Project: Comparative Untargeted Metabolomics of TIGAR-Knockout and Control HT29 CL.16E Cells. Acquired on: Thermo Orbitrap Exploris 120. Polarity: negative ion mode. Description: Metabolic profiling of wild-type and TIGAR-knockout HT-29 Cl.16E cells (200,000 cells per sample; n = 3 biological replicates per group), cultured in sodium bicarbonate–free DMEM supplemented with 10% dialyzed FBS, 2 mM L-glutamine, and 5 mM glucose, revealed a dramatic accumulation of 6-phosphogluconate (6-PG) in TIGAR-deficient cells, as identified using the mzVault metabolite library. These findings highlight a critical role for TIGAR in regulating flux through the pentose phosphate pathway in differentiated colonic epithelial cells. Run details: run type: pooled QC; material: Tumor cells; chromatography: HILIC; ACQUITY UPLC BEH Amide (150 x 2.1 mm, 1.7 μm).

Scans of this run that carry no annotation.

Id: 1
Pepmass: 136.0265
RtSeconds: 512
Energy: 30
mz_values: [41.999, 65.015, 66.010, 76.970, 93.020, 94.981, 108.032, 109.016, 109.942, 136.027]
intensity_values: [2, 3, 16, 14, 14, 54, 8, 3, 100, 15]

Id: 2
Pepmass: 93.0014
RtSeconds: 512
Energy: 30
mz_values: [65.014, 66.010, 73.011, 74.991, 76.987, 93.002]
intensity_values: [57, 73, 9, 98, 16, 100]

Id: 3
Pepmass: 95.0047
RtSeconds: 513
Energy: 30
mz_values: [76.970, 77.970, 95.006]
intensity_values: [100, 2, 1]

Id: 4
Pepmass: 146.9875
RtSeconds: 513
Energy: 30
mz_values: [61.988, 63.044, 66.010, 76.962, 87.009, 92.013, 118.016, 119.024, 145.027, 146.987]
intensity_values: [14, 11, 100, 26, 11, 66, 13, 66, 16, 78]

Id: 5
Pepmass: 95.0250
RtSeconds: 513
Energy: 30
mz_values: [76.970, 77.969]
intensity_values: [100, 3]

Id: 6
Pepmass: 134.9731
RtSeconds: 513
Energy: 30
mz_values: [65.014, 66.010, 76.970, 93.020, 94.981, 107.024, 107.036, 108.032, 109.942, 134.973]
intensity_values: [4, 24, 9, 21, 40, 5, 7, 18, 100, 73]

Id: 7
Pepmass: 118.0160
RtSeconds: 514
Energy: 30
mz_values: [60.975, 66.010, 73.029, 76.970, 90.010, 94.981, 101.006, 118.016]
intensity_values: [5, 1, 1, 100, 1, 14, 16, 3]

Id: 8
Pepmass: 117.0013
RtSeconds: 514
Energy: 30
mz_values: [90.010, 99.926, 117.001]
intensity_values: [38, 97, 100]

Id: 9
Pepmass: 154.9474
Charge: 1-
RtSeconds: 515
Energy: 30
mz_values: [41.999, 92.051, 113.061, 134.973, 136.937, 154.947]
intensity_values: [1, 1, 1, 1, 1, 100]

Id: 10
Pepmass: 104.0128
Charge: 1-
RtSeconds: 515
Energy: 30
mz_values: [40.460, 101.609, 104.013]
intensity_values: [17, 20, 100]

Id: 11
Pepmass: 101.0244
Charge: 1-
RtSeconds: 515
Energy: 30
mz_values: [59.014, 62.735, 73.030]
intensity_values: [100, 50, 99]

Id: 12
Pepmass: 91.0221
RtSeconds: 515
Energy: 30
mz_values: [50.004, 59.014, 74.991, 91.022]
intensity_values: [13, 5, 100, 90]

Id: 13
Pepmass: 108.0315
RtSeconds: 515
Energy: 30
mz_values: [66.010, 89.007, 100.060, 108.032]
intensity_values: [100, 68, 22, 93]

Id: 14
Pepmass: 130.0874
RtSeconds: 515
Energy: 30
mz_values: [42.917, 68.999, 130.088]
intensity_values: [35, 34, 100]

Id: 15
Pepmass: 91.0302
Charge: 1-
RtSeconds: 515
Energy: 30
mz_values: [50.004, 59.014, 74.991, 91.030]
intensity_values: [17, 6, 100, 66]

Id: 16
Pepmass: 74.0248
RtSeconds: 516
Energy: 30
mz_values: [57.994, 74.025]
intensity_values: [30, 100]

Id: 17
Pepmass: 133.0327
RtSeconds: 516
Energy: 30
mz_values: [65.015, 66.010, 71.014, 76.970, 107.024, 107.036, 115.004, 115.022, 133.033]
intensity_values: [13, 26, 10, 16, 11, 11, 31, 17, 100]

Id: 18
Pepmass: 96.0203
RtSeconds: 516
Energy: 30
mz_values: [76.970, 77.970, 78.967]
intensity_values: [100, 10, 4]

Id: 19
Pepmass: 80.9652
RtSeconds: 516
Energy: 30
mz_values: [40.019, 43.972, 68.001, 80.965]
intensity_values: [12, 6, 5, 100]

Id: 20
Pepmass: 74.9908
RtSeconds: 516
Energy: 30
mz_values: [41.251, 51.012, 53.911, 57.994, 59.284, 73.425, 74.991]
intensity_values: [26, 25, 25, 73, 30, 33, 100]

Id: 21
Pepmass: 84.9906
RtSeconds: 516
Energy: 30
mz_values: [41.999, 44.040, 50.024, 56.034, 57.069, 84.991]
intensity_values: [24, 12, 11, 12, 10, 100]

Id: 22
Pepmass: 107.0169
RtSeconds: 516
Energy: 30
mz_values: [41.999, 66.010, 70.978, 89.006, 107.017]
intensity_values: [15, 28, 9, 48, 100]

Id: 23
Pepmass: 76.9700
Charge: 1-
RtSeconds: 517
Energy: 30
mz_values: [45.971, 65.012, 76.970]
intensity_values: [1, 1, 100]

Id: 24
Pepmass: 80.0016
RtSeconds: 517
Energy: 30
mz_values: [40.019, 80.002]
intensity_values: [16, 100]

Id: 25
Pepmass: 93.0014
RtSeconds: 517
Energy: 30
mz_values: [65.015, 65.999, 66.010, 73.012, 74.991, 75.990, 76.970, 80.885, 82.972]
intensity_values: [81, 14, 100, 11, 80, 12, 13, 12, 12]

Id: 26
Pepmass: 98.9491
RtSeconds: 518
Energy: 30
mz_values: [41.999, 80.963, 98.949]
intensity_values: [22, 11, 100]

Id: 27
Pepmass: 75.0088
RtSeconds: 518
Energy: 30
mz_values: [40.698, 50.309, 54.198, 57.993, 75.009]
intensity_values: [11, 10, 13, 25, 100]

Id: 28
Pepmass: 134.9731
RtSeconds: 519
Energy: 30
mz_values: [65.015, 66.010, 76.970, 93.021, 94.981, 107.036, 108.031, 109.942, 117.002, 134.973]
intensity_values: [4, 17, 8, 10, 45, 4, 8, 100, 3, 73]

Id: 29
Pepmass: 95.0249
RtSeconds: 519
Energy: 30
mz_values: [76.970, 77.970]
intensity_values: [100, 3]

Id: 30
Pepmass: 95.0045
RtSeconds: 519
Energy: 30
mz_values: [76.970, 77.970]
intensity_values: [100, 2]

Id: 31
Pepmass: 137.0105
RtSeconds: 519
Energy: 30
mz_values: [41.999, 65.998, 66.010, 76.970, 93.021, 94.981, 109.015, 109.942, 111.937, 137.011]
intensity_values: [6, 6, 16, 22, 12, 100, 4, 50, 43, 8]

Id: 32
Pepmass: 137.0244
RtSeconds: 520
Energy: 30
mz_values: [41.999, 66.010, 76.970, 78.959, 93.021, 94.981, 109.016, 109.942, 111.937, 137.027]
intensity_values: [7, 19, 23, 5, 7, 100, 6, 52, 47, 15]

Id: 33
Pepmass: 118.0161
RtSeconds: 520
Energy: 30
mz_values: [60.975, 66.010, 73.029, 76.970, 90.010, 94.981, 101.006, 118.016]
intensity_values: [5, 1, 1, 100, 1, 15, 17, 5]

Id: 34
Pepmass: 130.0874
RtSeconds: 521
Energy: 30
mz_values: [41.549, 41.611, 54.593, 72.451, 74.301, 130.088]
intensity_values: [32, 35, 33, 29, 35, 100]

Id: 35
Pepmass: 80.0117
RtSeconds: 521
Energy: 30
mz_values: [40.019, 42.993]
intensity_values: [100, 41]

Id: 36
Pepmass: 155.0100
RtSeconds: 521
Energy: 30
mz_values: [136.937]
intensity_values: [100]

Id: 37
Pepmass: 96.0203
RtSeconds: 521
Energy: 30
mz_values: [76.970, 77.970, 78.967, 96.020]
intensity_values: [100, 10, 3, 1]

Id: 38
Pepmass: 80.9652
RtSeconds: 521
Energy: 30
mz_values: [40.019, 80.965]
intensity_values: [19, 100]

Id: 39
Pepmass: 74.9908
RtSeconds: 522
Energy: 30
mz_values: [41.999, 51.855, 56.223, 57.994, 59.645, 74.990]
intensity_values: [40, 44, 39, 60, 40, 100]

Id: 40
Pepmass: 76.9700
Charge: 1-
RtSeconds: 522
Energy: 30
mz_values: [60.084, 76.970]
intensity_values: [1, 100]

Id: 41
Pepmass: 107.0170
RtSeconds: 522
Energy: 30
mz_values: [41.999, 59.997, 65.014, 66.010, 89.007, 107.017]
intensity_values: [13, 24, 13, 38, 47, 100]

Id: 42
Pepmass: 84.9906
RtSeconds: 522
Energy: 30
mz_values: [40.019, 41.999, 45.014, 64.915, 84.991]
intensity_values: [14, 29, 11, 11, 100]

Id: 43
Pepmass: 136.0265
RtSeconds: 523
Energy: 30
mz_values: [41.999, 65.015, 66.010, 76.970, 93.021, 94.981, 108.031, 109.016, 109.942, 136.027]
intensity_values: [4, 2, 23, 11, 17, 40, 9, 3, 100, 20]

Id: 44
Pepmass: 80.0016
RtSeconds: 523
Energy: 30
mz_values: [40.019, 71.962, 80.002]
intensity_values: [25, 7, 100]

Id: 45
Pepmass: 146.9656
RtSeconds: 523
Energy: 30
mz_values: [58.044, 61.988, 64.007, 66.010, 68.996, 76.961, 92.013, 119.024, 145.028, 146.965]
intensity_values: [3, 100, 4, 28, 5, 7, 16, 13, 5, 16]

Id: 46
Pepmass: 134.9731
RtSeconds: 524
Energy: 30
mz_values: [65.014, 66.010, 76.970, 93.021, 94.981, 107.037, 108.031, 109.942, 117.001, 134.973]
intensity_values: [3, 17, 7, 9, 39, 4, 6, 100, 2, 60]

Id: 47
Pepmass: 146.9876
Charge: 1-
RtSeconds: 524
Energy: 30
mz_values: [61.988, 66.010, 68.996, 76.962, 92.013, 108.991, 118.016, 119.024, 145.027, 146.987]
intensity_values: [100, 24, 4, 8, 18, 6, 5, 21, 5, 23]

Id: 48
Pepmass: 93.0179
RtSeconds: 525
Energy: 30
mz_values: [65.015, 66.010, 74.991, 75.990, 93.021]
intensity_values: [10, 13, 10, 1, 100]

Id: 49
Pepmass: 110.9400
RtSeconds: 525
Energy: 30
mz_values: [41.015, 41.998, 68.026, 110.940]
intensity_values: [24, 100, 20, 69]

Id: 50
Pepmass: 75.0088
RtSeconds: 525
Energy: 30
mz_values: [57.993, 59.967, 75.009]
intensity_values: [29, 16, 100]

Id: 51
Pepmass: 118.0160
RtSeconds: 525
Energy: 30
mz_values: [60.975, 73.030, 76.970, 90.010, 94.981, 101.006, 118.016]
intensity_values: [5, 2, 100, 2, 16, 16, 5]

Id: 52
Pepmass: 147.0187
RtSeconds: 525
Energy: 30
mz_values: [41.999, 61.988, 66.010, 68.996, 76.961, 91.018, 92.013, 108.991, 118.017, 119.024]
intensity_values: [3, 100, 21, 3, 8, 2, 14, 4, 3, 15]

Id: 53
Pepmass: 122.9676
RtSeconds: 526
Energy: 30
mz_values: [41.999, 56.996, 67.018, 79.957, 82.030, 94.030, 94.981]
intensity_values: [77, 88, 74, 100, 70, 58, 56]

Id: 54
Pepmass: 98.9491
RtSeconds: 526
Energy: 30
mz_values: [41.999, 44.918, 98.949]
intensity_values: [22, 11, 100]

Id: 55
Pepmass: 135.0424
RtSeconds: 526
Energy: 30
mz_values: [65.014, 66.010, 76.970, 93.021, 94.981, 107.024, 108.031, 109.016, 109.942, 135.042]
intensity_values: [3, 32, 6, 18, 19, 2, 16, 3, 100, 30]

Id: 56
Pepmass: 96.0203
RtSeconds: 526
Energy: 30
mz_values: [76.970, 77.970, 78.967]
intensity_values: [100, 9, 3]

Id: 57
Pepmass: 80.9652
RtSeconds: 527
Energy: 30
mz_values: [40.019, 80.965]
intensity_values: [20, 100]

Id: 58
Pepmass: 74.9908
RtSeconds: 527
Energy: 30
mz_values: [45.745, 57.993, 74.991]
intensity_values: [19, 48, 100]

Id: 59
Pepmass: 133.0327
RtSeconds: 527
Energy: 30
mz_values: [66.010, 71.014, 76.970, 87.045, 107.037, 115.004, 115.022, 133.032]
intensity_values: [36, 10, 21, 11, 13, 19, 14, 100]

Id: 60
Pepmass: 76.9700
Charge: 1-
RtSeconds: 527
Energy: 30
mz_values: [76.970]
intensity_values: [100]

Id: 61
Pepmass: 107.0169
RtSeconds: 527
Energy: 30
mz_values: [41.999, 59.996, 65.014, 66.010, 89.007, 107.017]
intensity_values: [31, 33, 17, 45, 51, 100]

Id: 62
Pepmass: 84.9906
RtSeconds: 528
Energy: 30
mz_values: [41.999, 84.991]
intensity_values: [17, 100]

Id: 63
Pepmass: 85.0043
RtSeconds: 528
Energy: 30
mz_values: [41.999, 85.004]
intensity_values: [14, 100]

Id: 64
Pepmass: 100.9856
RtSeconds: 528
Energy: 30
mz_values: [41.999, 53.066, 56.996, 59.967, 61.989, 67.993]
intensity_values: [17, 13, 100, 22, 13, 14]

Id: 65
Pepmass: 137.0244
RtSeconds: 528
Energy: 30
mz_values: [41.999, 66.010, 76.970, 93.021, 93.034, 94.980, 109.015, 109.942, 111.938, 137.026]
intensity_values: [13, 34, 19, 10, 6, 90, 9, 100, 81, 13]

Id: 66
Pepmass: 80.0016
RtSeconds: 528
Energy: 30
mz_values: [40.019, 80.002]
intensity_values: [25, 100]

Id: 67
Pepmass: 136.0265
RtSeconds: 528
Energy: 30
mz_values: [41.999, 65.014, 66.010, 76.970, 93.021, 94.981, 108.031, 109.015, 109.942, 136.026]
intensity_values: [3, 3, 20, 7, 14, 23, 9, 3, 100, 20]

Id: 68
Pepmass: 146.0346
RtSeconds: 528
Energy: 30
mz_values: [61.988, 66.010, 68.996, 74.964, 76.961, 87.009, 92.013, 108.991, 119.024, 146.035]
intensity_values: [100, 18, 4, 7, 6, 4, 8, 7, 8, 8]

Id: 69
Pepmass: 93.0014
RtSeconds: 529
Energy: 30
mz_values: [41.035, 65.011, 65.014, 66.010, 69.930, 74.991, 75.991]
intensity_values: [12, 13, 79, 100, 12, 79, 14]

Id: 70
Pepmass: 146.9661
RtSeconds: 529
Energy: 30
mz_values: [61.988, 66.010, 68.996, 76.961, 92.013, 108.991, 119.024, 143.155, 145.028, 146.965]
intensity_values: [100, 15, 2, 4, 8, 2, 9, 1, 3, 10]

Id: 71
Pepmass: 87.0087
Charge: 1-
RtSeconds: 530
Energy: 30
mz_values: [41.999, 87.009]
intensity_values: [80, 100]

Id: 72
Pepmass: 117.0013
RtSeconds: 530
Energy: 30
mz_values: [66.010, 73.030, 90.010, 99.926, 109.001, 117.002]
intensity_values: [21, 20, 50, 100, 13, 90]

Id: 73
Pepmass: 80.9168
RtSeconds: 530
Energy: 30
mz_values: [40.019, 80.917]
intensity_values: [49, 100]

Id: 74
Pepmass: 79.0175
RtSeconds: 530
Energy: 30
mz_values: [40.019, 45.449, 65.265, 75.097, 79.018]
intensity_values: [30, 28, 33, 31, 100]

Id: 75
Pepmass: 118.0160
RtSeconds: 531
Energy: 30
mz_values: [60.975, 73.029, 76.970, 90.010, 94.980, 99.926, 101.006, 118.016]
intensity_values: [6, 2, 100, 1, 67, 1, 9, 3]

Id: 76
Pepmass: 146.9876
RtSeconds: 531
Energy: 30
mz_values: [61.988, 66.010, 68.996, 76.961, 80.983, 92.013, 108.991, 119.024, 145.026, 146.988]
intensity_values: [100, 15, 2, 3, 2, 7, 4, 8, 2, 8]

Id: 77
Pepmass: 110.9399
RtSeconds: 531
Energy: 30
mz_values: [41.999, 68.026, 85.041, 110.940]
intensity_values: [100, 41, 14, 98]

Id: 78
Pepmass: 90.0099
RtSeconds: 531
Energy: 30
mz_values: [43.019, 50.004, 63.002, 74.991, 90.010]
intensity_values: [30, 50, 14, 88, 100]

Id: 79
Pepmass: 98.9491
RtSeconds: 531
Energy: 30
mz_values: [41.999, 80.963, 98.949]
intensity_values: [34, 10, 100]

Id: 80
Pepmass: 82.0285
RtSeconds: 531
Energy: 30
mz_values: [40.019, 41.999, 71.068, 82.029]
intensity_values: [24, 26, 16, 100]

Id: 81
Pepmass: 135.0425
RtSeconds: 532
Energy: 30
mz_values: [66.010, 76.970, 80.965, 93.021, 94.981, 107.036, 108.032, 109.942, 117.002, 135.044]
intensity_values: [10, 3, 1, 6, 15, 1, 3, 100, 1, 6]

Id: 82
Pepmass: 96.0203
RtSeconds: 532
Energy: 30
mz_values: [76.970, 77.970, 78.967, 96.020]
intensity_values: [100, 10, 4, 2]

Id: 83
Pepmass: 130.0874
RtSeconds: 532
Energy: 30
mz_values: [58.994, 68.998, 97.930, 130.088]
intensity_values: [89, 51, 46, 100]

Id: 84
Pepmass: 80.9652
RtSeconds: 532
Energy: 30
mz_values: [40.019, 80.965]
intensity_values: [19, 100]

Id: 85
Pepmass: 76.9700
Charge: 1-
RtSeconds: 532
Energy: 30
mz_values: [76.970]
intensity_values: [100]

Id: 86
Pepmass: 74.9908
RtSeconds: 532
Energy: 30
mz_values: [42.954, 49.997, 57.993, 58.074, 74.991]
intensity_values: [34, 32, 37, 31, 100]

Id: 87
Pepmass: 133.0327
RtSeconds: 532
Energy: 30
mz_values: [66.010, 71.014, 76.970, 87.045, 107.024, 115.005, 115.023, 133.033]
intensity_values: [33, 10, 31, 11, 15, 10, 17, 100]

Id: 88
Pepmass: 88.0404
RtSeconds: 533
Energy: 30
mz_values: [41.003, 41.999, 43.019, 44.014, 59.014, 60.975, 73.012, 88.040]
intensity_values: [4, 4, 13, 4, 6, 4, 8, 100]

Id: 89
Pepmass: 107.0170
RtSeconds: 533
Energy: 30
mz_values: [41.998, 59.997, 65.015, 66.010, 78.082, 78.982, 89.006, 107.017]
intensity_values: [13, 14, 17, 53, 9, 9, 79, 100]

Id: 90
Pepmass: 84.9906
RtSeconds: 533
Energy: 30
mz_values: [41.999, 84.991]
intensity_values: [25, 100]

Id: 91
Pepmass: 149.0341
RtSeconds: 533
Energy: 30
mz_values: [41.999, 49.969, 61.988, 66.010, 94.028, 140.987, 149.035]
intensity_values: [72, 52, 68, 75, 62, 53, 100]

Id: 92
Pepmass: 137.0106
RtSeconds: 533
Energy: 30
mz_values: [41.999, 66.010, 76.970, 78.959, 93.021, 94.981, 109.016, 109.942, 111.938, 137.011]
intensity_values: [11, 26, 13, 4, 10, 61, 6, 100, 86, 11]

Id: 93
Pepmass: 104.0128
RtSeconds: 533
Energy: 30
mz_values: [59.994, 70.304, 76.560, 83.414, 93.251, 104.013]
intensity_values: [20, 21, 20, 22, 21, 100]

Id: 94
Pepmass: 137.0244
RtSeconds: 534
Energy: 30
mz_values: [66.010, 76.970, 78.959, 93.021, 93.034, 94.981, 109.942, 110.946, 111.937, 137.026]
intensity_values: [23, 8, 5, 7, 5, 63, 100, 5, 87, 10]

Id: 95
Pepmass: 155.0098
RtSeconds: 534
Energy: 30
mz_values: [41.998, 111.144, 127.996, 136.937, 137.036]
intensity_values: [100, 41, 41, 51, 44]

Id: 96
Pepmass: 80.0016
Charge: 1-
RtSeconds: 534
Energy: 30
mz_values: [40.019, 80.002]
intensity_values: [18, 100]

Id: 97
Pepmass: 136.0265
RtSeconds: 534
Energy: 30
mz_values: [41.999, 65.014, 66.010, 76.970, 93.021, 94.981, 108.032, 109.016, 109.942, 136.026]
intensity_values: [2, 1, 14, 4, 10, 16, 6, 2, 100, 12]

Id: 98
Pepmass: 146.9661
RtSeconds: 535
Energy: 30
mz_values: [61.988, 66.010, 76.961, 92.013, 108.991, 118.017, 119.024, 120.031, 145.027, 146.964]
intensity_values: [100, 10, 3, 7, 2, 2, 5, 2, 2, 9]

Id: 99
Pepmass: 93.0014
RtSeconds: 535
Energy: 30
mz_values: [65.014, 66.010, 74.991]
intensity_values: [100, 94, 60]

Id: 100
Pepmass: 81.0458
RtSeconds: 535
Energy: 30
mz_values: [40.019, 81.046]
intensity_values: [41, 100]

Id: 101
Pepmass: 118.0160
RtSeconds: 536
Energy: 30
mz_values: [60.975, 66.010, 73.030, 76.970, 90.010, 94.981, 99.926, 101.006, 118.016]
intensity_values: [5, 2, 2, 100, 3, 16, 1, 16, 7]

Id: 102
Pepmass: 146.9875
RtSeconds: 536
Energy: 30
mz_values: [61.988, 66.010, 68.996, 76.961, 92.013, 108.991, 118.017, 119.024, 145.027, 146.987]
intensity_values: [100, 15, 2, 4, 10, 2, 2, 7, 2, 9]

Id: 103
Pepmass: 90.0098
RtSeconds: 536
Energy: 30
mz_values: [43.019, 50.004, 74.991, 88.008, 90.010]
intensity_values: [18, 20, 75, 10, 100]

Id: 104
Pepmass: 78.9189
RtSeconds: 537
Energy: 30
mz_values: [74.242, 78.919]
intensity_values: [11, 100]

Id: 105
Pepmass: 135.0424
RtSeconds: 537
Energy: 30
mz_values: [66.010, 76.970, 93.020, 94.980, 108.031, 109.942, 135.044]
intensity_values: [6, 2, 4, 10, 2, 100, 5]

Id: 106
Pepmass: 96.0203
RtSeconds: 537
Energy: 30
mz_values: [76.970, 77.970, 78.967, 96.020]
intensity_values: [100, 9, 4, 2]

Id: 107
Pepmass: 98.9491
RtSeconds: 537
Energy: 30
mz_values: [41.999, 78.967, 98.949]
intensity_values: [17, 9, 100]

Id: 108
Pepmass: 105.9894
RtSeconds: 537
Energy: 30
mz_values: [59.997, 86.991, 89.007, 105.990]
intensity_values: [100, 23, 30, 41]

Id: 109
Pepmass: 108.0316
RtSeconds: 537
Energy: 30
mz_values: [65.015, 66.010, 89.006, 98.087, 98.101, 108.032]
intensity_values: [12, 100, 27, 11, 11, 72]

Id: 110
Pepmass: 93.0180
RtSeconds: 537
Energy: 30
mz_values: [65.015, 65.999, 66.010, 74.991, 93.021]
intensity_values: [12, 2, 14, 7, 100]

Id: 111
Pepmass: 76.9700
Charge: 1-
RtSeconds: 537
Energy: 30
mz_values: [57.959, 76.970]
intensity_values: [1, 100]

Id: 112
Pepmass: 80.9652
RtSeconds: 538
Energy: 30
mz_values: [40.019, 80.965]
intensity_values: [18, 100]

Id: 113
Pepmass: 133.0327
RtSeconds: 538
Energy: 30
mz_values: [66.010, 76.970, 87.045, 107.024, 107.036, 115.022, 133.032]
intensity_values: [27, 29, 12, 18, 10, 24, 100]

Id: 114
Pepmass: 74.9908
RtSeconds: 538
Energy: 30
mz_values: [54.629, 56.573, 56.643, 57.993, 59.968, 74.991]
intensity_values: [35, 32, 31, 49, 39, 100]

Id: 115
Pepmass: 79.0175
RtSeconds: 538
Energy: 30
mz_values: [45.208, 67.055, 79.018]
intensity_values: [27, 30, 100]

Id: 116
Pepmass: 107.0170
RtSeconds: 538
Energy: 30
mz_values: [41.999, 59.997, 66.010, 89.006, 107.017]
intensity_values: [20, 25, 29, 55, 100]

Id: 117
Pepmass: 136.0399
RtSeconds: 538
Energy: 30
mz_values: [41.998, 65.014, 65.999, 66.010, 76.970, 93.021, 94.981, 108.032, 109.942, 110.946]
intensity_values: [2, 1, 2, 11, 3, 7, 10, 3, 100, 1]

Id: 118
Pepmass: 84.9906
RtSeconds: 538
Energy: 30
mz_values: [41.015, 41.999, 42.962, 84.991]
intensity_values: [15, 27, 11, 100]
